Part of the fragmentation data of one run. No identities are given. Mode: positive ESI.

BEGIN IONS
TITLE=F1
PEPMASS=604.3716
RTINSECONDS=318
214.180 90
215.184 7
326.234 6
342.229 16
343.225 5
344.243 100
345.246 22
376.232 10
442.316 25
443.321 6
506.298 7
601.332 11
602.357 5
604.371 11
END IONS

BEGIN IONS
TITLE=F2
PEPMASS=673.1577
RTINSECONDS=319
139.037 6
163.039 100
164.041 8
181.048 8
295.063 10
296.067 4
313.071 14
314.074 6
365.067 9
475.101 5
493.110 15
494.119 6
517.116 5
671.367 5
END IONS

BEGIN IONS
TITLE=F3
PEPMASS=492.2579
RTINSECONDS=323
109.099 6
137.134 6
147.115 7
163.040 9
285.074 8
295.060 7
313.071 20
354.116 100
355.117 17
356.132 77
357.137 15
489.247 10
489.285 9
492.257 58
END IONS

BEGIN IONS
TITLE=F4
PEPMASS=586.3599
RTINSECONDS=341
116.105 5
165.129 5
214.181 100
215.184 14
254.177 6
255.161 4
326.233 49
327.236 15
376.230 6
406.296 10
424.304 30
425.311 7
583.332 5
584.321 5
END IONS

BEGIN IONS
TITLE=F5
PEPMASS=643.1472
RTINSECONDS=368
163.039 10
301.070 8
315.052 5
316.053 4
329.067 100
330.070 27
331.080 57
332.084 12
333.204 15
456.155 6
463.103 6
481.110 15
482.122 4
643.145 46
END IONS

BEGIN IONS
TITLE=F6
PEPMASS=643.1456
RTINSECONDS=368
163.040 10
329.066 98
330.071 30
331.081 62
332.086 13
333.204 100
334.207 17
335.219 6
337.104 10
456.157 10
481.115 14
641.263 8
641.374 13
643.146 48
END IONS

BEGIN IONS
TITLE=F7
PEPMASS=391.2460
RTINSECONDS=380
285.075 4
313.074 10
329.105 15
342.053 11
351.087 16
359.074 8
389.229 5
391.245 100
END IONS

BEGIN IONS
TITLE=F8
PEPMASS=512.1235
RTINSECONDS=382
268.074 13
296.069 22
297.070 4
314.078 13
329.103 100
330.109 18
345.096 6
403.069 18
406.051 4
407.068 4
421.079 33
422.086 5
509.316 4
510.317 4
END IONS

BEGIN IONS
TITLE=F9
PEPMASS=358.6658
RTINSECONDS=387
131.002 78
149.011 94
156.037 89
167.024 67
177.006 40
191.025 28
195.018 22
219.018 20
228.055 26
277.139 35
293.055 52
311.064 100
317.179 35
335.192 54
END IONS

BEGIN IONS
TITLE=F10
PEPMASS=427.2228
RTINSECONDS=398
116.107 4
119.078 3
121.100 4
133.101 4
145.101 4
147.114 4
156.035 3
173.133 4
214.180 19
347.170 6
391.246 100
392.250 26
393.250 5
427.228 11
END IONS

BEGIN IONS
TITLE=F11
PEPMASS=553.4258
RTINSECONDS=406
107.086 10
119.086 11
133.103 10
145.101 11
147.118 12
157.100 11
159.115 10
171.117 9
185.133 12
199.150 12
369.276 9
517.402 10
535.419 13
553.424 100
END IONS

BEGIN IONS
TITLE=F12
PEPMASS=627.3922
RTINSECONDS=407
315.165 16
317.206 11
333.173 80
334.179 19
337.104 7
351.184 100
352.187 23
353.190 3
369.195 4
624.030 21
625.035 4
625.329 6
625.369 6
627.392 6
END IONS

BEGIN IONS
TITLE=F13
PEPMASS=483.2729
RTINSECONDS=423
95.085 5
97.102 6
98.984 10
133.102 7
135.118 5
155.009 18
173.018 5
237.219 8
247.059 5
311.258 100
312.263 21
313.273 32
314.279 5
481.293 5
END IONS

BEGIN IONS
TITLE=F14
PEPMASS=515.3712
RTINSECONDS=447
133.102 7
159.118 9
194.127 7
348.141 6
385.190 7
399.280 10
400.298 7
481.321 7
483.341 12
495.340 7
497.363 18
512.349 10
513.357 100
515.367 54
END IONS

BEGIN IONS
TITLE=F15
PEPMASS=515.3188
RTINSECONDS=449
91.054 4
119.086 6
147.118 6
299.092 5
397.273 5
399.284 5
481.295 6
483.347 6
495.349 5
497.364 5
512.339 7
513.289 7
513.357 100
515.322 78
END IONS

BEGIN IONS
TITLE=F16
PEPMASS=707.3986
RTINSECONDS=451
186.066 5
362.109 6
429.174 6
519.299 11
537.377 8
578.521 6
704.454 5
705.277 11
705.399 12
707.401 100
END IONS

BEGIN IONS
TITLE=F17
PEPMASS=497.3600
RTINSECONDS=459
145.101 5
159.114 6
175.149 6
184.075 6
494.342 5
495.305 11
495.344 30
497.362 100
END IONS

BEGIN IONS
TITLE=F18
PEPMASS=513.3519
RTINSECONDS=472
186.063 13
275.104 75
276.110 14
289.122 26
333.113 11
341.307 39
342.309 16
348.131 100
349.137 26
481.328 13
510.330 13
511.222 16
511.339 45
513.358 51
END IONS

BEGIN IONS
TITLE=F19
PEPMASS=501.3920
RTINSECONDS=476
91.055 2
119.088 2
121.104 2
147.045 2
201.091 3
498.368 10
499.237 2
499.288 3
499.375 20
501.391 100
END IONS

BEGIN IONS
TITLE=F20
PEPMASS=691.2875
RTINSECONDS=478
184.073 5
185.057 7
186.064 23
317.116 10
331.131 10
332.135 4
333.108 3
348.133 63
349.139 25
365.136 7
527.203 4
591.441 3
689.271 7
691.290 100
END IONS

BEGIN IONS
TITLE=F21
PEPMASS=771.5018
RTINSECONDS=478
109.102 3
157.104 3
241.190 5
306.282 5
313.264 4
335.257 3
517.404 7
535.417 7
591.441 6
609.451 100
610.455 46
611.454 16
769.470 4
771.503 26
END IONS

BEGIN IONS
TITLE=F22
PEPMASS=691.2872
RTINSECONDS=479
184.073 4
186.065 18
187.067 3
317.116 7
331.132 13
333.108 3
348.134 59
349.139 20
351.124 2
365.134 2
591.442 5
689.269 3
689.415 6
691.289 100
END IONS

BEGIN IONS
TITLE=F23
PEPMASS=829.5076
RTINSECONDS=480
131.088 1
133.100 1
184.073 9
275.202 2
313.273 3
325.151 1
335.256 2
349.229 2
353.141 1
535.288 10
536.286 3
587.473 2
827.483 5
829.506 100
END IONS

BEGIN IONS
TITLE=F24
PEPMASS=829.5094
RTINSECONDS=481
109.103 1
171.117 1
184.073 8
275.202 2
313.276 2
335.257 3
535.290 9
536.291 3
571.472 2
575.505 1
611.451 1
826.499 2
827.487 6
829.509 100
END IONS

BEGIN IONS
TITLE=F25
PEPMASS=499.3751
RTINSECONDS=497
244.174 3
397.270 4
465.336 5
479.360 4
496.347 9
497.362 61
499.375 100
END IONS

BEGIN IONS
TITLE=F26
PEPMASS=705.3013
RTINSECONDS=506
186.067 6
239.246 3
275.197 2
317.115 7
331.130 9
333.109 3
348.134 59
349.139 12
576.505 3
577.524 12
578.522 5
702.440 3
703.462 7
705.304 100
END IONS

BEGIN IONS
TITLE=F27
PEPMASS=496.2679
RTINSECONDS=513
89.061 68
133.085 88
149.132 38
195.124 25
201.127 26
259.207 24
317.178 57
333.176 72
335.188 76
336.194 32
465.338 49
493.330 46
494.328 34
494.561 100
END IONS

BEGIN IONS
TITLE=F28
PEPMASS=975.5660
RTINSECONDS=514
497.360 2
611.462 2
681.349 2
697.348 4
971.608 2
973.557 4
973.633 3
975.565 100
END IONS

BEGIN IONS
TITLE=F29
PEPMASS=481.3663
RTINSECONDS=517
109.104 19
479.351 96
481.363 100
END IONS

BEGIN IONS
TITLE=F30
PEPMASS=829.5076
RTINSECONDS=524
184.073 3
217.195 1
275.201 2
283.017 5
313.273 2
335.259 4
336.261 2
487.419 1
505.419 2
519.298 6
551.286 5
575.512 2
827.486 3
829.508 100
END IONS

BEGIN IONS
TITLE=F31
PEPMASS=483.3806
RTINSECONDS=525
131.086 5
145.105 6
480.354 5
480.517 17
481.365 43
481.516 12
483.380 100
END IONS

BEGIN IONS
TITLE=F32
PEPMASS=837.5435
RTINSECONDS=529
123.115 3
239.240 4
259.207 3
265.250 5
313.275 3
333.244 3
335.259 3
575.503 18
576.510 10
577.520 100
578.522 48
579.524 10
611.466 9
612.468 5
END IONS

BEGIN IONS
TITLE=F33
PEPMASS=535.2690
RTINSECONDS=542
355.079 2
433.204 1
434.256 2
435.253 4
447.216 5
475.214 3
506.237 2
507.277 11
508.278 4
533.252 3
535.271 100
END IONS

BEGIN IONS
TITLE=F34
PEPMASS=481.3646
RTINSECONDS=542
256.260 8
479.348 16
481.365 100
END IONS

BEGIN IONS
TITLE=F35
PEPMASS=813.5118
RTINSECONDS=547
146.981 3
184.074 12
185.079 1
259.208 1
261.224 1
333.249 1
335.260 1
519.289 6
520.301 2
535.292 5
536.289 1
629.547 1
810.574 1
813.514 100
END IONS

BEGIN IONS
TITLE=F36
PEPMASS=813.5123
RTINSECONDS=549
146.984 2
184.074 19
519.293 7
520.308 1
535.287 6
536.294 3
575.506 1
629.549 1
630.566 1
631.556 1
632.567 1
810.605 1
811.536 2
813.513 100
END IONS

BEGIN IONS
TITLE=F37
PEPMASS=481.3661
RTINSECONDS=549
109.101 5
479.358 9
481.365 100
END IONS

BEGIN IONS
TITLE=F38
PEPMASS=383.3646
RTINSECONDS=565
107.087 50
147.119 95
161.133 100
383.367 47
END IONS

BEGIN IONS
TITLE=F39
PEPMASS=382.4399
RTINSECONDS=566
382.440 100
END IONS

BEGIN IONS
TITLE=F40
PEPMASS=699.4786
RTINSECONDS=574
148.997 12
313.278 8
339.291 7
571.465 8
573.485 7
575.502 35
576.512 20
577.520 34
578.520 10
599.509 20
600.512 12
601.517 8
697.479 10
699.474 100
END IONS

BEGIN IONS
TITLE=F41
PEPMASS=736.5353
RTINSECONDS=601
108.088 2
115.076 3
175.136 3
184.076 4
306.279 8
337.272 3
474.377 2
500.397 2
549.485 4
575.503 3
597.488 5
599.508 4
601.514 5
736.534 100
END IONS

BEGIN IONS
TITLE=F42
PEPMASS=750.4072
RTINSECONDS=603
148.998 12
184.073 3
575.504 9
576.509 4
605.545 7
606.552 16
607.556 3
621.482 4
625.518 4
709.382 100
710.386 38
711.381 46
712.385 17
747.487 6
END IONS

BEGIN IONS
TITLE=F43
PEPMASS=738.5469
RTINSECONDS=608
109.102 2
121.102 2
261.218 2
306.280 5
335.258 3
337.274 3
474.378 2
597.488 33
598.493 13
599.498 4
601.521 11
602.524 2
735.449 3
738.548 100
END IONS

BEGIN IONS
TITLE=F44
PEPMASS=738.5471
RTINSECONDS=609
183.040 4
184.074 4
263.238 8
306.280 8
335.262 5
337.273 6
474.378 5
597.487 71
598.490 31
599.494 7
601.518 27
602.517 8
735.449 6
738.549 100
END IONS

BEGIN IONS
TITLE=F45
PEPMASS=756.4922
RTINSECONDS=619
87.045 3
125.001 2
184.073 100
185.076 3
257.250 2
261.220 3
313.272 10
314.276 2
335.259 6
336.262 2
573.486 3
733.484 2
733.999 2
756.491 60
END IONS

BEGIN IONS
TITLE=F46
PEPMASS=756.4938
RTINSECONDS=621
86.097 3
184.073 100
185.078 7
200.118 1
261.222 2
313.278 3
314.275 1
335.258 2
573.487 2
575.507 3
599.509 2
733.993 2
753.537 2
756.491 42
END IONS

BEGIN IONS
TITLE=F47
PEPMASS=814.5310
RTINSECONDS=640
87.045 3
184.074 27
185.075 3
533.334 4
591.377 3
591.483 3
597.485 8
598.492 4
649.407 5
707.458 3
765.503 2
792.039 3
812.618 5
814.534 100
END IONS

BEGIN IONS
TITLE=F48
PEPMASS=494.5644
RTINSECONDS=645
242.249 3
242.286 2
270.275 2
284.306 1
478.499 3
494.563 100
END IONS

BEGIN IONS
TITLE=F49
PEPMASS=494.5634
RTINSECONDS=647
242.252 2
256.268 2
270.281 3
336.804 2
478.501 3
494.562 100
END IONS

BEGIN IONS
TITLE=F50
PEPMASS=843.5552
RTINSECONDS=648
87.043 3
124.088 5
359.199 2
417.244 2
475.286 5
533.329 3
591.373 3
597.484 6
598.490 3
649.417 2
765.501 2
821.059 3
841.082 3
843.556 100
END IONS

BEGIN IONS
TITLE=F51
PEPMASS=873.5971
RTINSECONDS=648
117.087 3
389.256 3
447.291 4
448.292 2
505.341 4
597.486 2
621.427 2
737.491 3
786.014 2
873.600 100
END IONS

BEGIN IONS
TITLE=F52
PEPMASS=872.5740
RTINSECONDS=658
99.080 4
417.243 4
475.286 4
533.332 2
591.370 4
592.372 2
649.413 3
707.453 3
765.499 3
823.539 3
849.566 3
870.104 2
870.592 2
872.575 100
END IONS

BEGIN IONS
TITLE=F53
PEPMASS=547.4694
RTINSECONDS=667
81.069 13
95.087 16
109.100 13
123.117 19
133.101 14
137.135 14
263.233 17
493.989 15
545.370 33
547.476 100
END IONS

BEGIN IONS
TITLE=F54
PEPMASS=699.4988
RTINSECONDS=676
95.086 14
148.998 37
183.042 14
313.274 10
570.463 10
571.475 9
573.489 100
574.490 51
575.501 24
576.510 9
577.518 51
578.524 13
696.466 21
697.477 9
END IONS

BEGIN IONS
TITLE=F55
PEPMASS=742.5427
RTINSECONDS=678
95.085 5
109.102 5
148.998 91
167.008 10
263.236 15
467.253 16
485.264 6
597.481 7
599.504 100
600.507 30
601.508 7
619.467 6
621.485 89
622.490 9
END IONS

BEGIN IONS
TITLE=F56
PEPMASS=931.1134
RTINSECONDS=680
87.045 2
117.094 2
417.246 6
418.254 2
475.283 3
533.322 4
591.374 3
649.415 5
707.451 4
765.497 3
881.577 2
928.139 3
928.641 4
931.120 100
END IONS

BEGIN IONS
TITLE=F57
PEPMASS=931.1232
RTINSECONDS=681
87.044 2
99.081 2
417.240 3
475.284 2
533.330 3
591.367 3
649.407 3
707.466 3
708.461 2
765.494 3
928.146 2
928.637 4
929.143 2
931.121 100
END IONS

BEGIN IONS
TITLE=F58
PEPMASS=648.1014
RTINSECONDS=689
389.249 4
447.286 3
481.303 4
632.082 4
648.104 100
END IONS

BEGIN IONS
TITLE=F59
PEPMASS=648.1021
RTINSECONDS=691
337.102 3
632.427 4
648.102 100
END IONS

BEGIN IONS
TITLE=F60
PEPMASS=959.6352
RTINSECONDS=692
117.088 3
157.123 3
200.120 3
206.140 2
533.329 4
591.372 4
649.412 2
707.459 3
765.489 5
823.534 4
939.622 2
957.154 2
957.685 2
959.638 100
END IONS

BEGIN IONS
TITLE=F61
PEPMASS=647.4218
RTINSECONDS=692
87.047 8
337.099 17
632.425 10
647.421 100
END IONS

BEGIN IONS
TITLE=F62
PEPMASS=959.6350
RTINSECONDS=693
87.045 3
99.080 2
200.122 3
287.687 2
447.295 2
591.377 3
649.405 3
707.463 4
766.514 3
823.532 4
881.577 3
957.156 5
957.670 5
959.637 100
END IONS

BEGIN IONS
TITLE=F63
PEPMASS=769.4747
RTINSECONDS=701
170.979 4
183.042 2
195.001 14
325.213 18
337.273 4
467.254 11
468.254 2
489.233 15
573.481 4
577.515 3
599.504 21
600.506 9
767.482 3
769.473 100
END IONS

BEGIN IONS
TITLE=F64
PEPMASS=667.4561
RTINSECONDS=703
651.441 51
651.768 100
END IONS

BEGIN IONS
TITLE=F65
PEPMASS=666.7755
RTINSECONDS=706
389.251 9
646.414 7
664.481 8
666.768 100
END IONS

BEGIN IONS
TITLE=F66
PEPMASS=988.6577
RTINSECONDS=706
87.044 5
99.078 4
707.451 4
765.497 4
986.173 4
988.656 100
END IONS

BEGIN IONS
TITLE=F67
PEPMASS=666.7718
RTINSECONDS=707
409.269 11
439.212 11
495.263 29
551.324 10
552.333 17
651.433 10
651.768 12
663.452 9
664.458 11
666.768 100
END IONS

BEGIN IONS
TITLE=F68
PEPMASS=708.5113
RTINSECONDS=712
439.199 11
440.207 6
495.266 75
496.269 17
497.272 6
551.329 100
552.333 38
553.333 6
607.391 95
608.395 41
609.394 11
663.454 82
664.457 44
665.458 9
END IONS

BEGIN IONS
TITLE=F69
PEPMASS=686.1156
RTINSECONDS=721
409.268 9
671.130 11
671.444 9
684.439 11
686.119 100
END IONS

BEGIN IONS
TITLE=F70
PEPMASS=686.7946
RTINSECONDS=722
685.373 4
685.434 40
686.117 45
686.449 46
686.797 100
687.131 99
END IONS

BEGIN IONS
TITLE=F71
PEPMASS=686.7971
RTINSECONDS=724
467.317 5
683.952 5
686.801 100
END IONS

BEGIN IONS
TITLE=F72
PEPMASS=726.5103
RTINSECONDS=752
123.117 7
148.998 37
263.239 15
337.272 10
577.525 11
597.479 8
599.501 100
600.503 33
601.501 8
685.435 12
723.490 11
724.486 9
724.812 26
726.510 15
END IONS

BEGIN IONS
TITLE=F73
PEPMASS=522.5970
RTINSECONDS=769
270.315 1
522.596 100
END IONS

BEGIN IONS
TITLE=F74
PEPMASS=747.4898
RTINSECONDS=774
148.997 100
167.007 8
263.237 4
467.250 14
599.502 29
600.502 11
601.509 7
621.483 71
622.490 32
623.487 7
639.497 6
744.479 8
744.838 7
747.490 82
END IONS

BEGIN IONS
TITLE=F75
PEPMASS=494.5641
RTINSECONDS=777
491.299 8
494.567 100
END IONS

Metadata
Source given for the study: food metagenome
Instrument: maXis
Method: dilution 1x
Material: Simple truth organic basil leaves
Dataset: GFOP - subsets - Qemistree
Tags: food, global foodomics
Accession: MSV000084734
